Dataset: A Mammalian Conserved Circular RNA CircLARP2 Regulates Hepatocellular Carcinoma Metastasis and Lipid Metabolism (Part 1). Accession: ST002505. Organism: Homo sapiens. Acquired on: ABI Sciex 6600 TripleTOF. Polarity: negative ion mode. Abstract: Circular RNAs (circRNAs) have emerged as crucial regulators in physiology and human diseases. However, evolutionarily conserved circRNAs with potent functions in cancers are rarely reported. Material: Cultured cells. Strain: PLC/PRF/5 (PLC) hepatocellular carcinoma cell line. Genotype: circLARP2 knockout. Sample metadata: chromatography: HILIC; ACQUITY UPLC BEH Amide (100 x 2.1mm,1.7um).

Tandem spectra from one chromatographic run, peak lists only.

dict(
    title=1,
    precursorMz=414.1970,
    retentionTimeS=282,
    mz_array=[41.9973, 70.0279, 87.0531, 96.0076, 113.0353, 114.0189, 129.0659, 129.0995, 131.0466, 151.0875, 155.0791, 165.9856, 168.0995, 186.1223, 239.1463, 257.1567, 281.1602, 299.1695],
    intensity_array=[77, 77, 77, 153, 153, 383, 77, 77, 383, 306, 77, 77, 77, 153, 230, 153, 795, 999]
)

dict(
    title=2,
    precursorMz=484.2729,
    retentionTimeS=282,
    mz_array=[88.0325, 114.0174, 134.0409, 182.0975, 186.1300, 281.1508, 281.1649, 299.0577, 299.1646, 299.1865, 414.1949, 454.2604, 484.2755],
    intensity_array=[250, 500, 250, 250, 250, 749, 250, 250, 999, 250, 250, 749, 250]
)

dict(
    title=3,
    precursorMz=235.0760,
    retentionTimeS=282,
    mz_array=[46.9978, 130.0657, 136.0527, 144.0420, 154.0555, 174.0522],
    intensity_array=[500, 500, 500, 500, 999, 500]
)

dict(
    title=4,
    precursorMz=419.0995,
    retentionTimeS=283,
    mz_array=[59.0131, 89.0215, 101.0239, 128.0416, 129.0357, 141.0191, 148.0255, 148.0562, 157.0769, 226.9993, 295.0185],
    intensity_array=[250, 500, 250, 749, 500, 999, 250, 500, 250, 250, 250]
)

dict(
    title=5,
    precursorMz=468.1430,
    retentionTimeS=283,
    mz_array=[142.0522, 271.9470, 304.1237, 319.0894],
    intensity_array=[999, 999, 999, 999]
)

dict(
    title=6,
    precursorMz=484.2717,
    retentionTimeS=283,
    mz_array=[88.0405, 128.0385, 148.0425, 170.0912, 224.1082, 242.0737, 440.2440, 454.2577, 455.2646, 466.2553, 466.2735],
    intensity_array=[333, 666, 333, 333, 333, 333, 333, 999, 333, 666, 333]
)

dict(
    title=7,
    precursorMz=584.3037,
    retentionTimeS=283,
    mz_array=[116.9711, 128.0337, 130.0897, 149.0530, 352.9945, 400.2168, 454.2487, 584.3098],
    intensity_array=[84, 84, 84, 84, 84, 84, 84, 999]
)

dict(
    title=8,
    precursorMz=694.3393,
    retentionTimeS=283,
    mz_array=[110.0790, 160.0618, 216.9988, 258.0297, 296.1297, 299.1308, 319.0643, 526.2718, 537.2789, 664.3030, 665.2921, 676.3082, 679.3006, 679.3189, 679.8207],
    intensity_array=[500, 999, 500, 500, 500, 500, 500, 999, 500, 999, 500, 500, 500, 500, 999]
)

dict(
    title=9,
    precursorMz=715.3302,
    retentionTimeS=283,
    mz_array=[128.0400, 130.0833, 148.0425, 160.0618, 226.0138, 317.0846, 318.0386, 329.0963, 329.1065, 347.0455, 347.0664, 347.0873, 348.0723, 359.0873, 671.2930, 685.3641, 694.3618, 715.3379],
    intensity_array=[109, 109, 219, 164, 109, 273, 109, 109, 219, 109, 437, 164, 109, 109, 164, 109, 109, 999]
)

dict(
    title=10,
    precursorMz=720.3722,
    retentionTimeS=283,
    mz_array=[130.0801, 148.0408, 153.0664, 160.0547, 170.0894, 242.0605, 317.0946, 326.0267, 327.0297, 327.0551, 329.1039, 335.0367, 341.1678, 341.1859, 347.0586, 347.0821, 412.2130, 715.3341],
    intensity_array=[333, 666, 333, 333, 333, 333, 666, 333, 333, 333, 333, 999, 666, 333, 666, 333, 333, 999]
)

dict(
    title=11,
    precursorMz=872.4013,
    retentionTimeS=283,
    mz_array=[276.0195, 335.0470, 347.0586, 359.0979, 376.8978, 457.9849, 474.8967, 477.8408, 549.2657, 676.9551, 676.9807, 720.3563, 720.3902, 774.9590, 828.3179, 828.3785],
    intensity_array=[333, 333, 333, 333, 333, 333, 333, 333, 333, 333, 333, 999, 999, 333, 333, 666]
)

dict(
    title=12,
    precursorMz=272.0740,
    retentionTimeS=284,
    mz_array=[72.0113, 89.0254, 90.0252, 128.0336, 130.0544],
    intensity_array=[468, 999, 156, 312, 156]
)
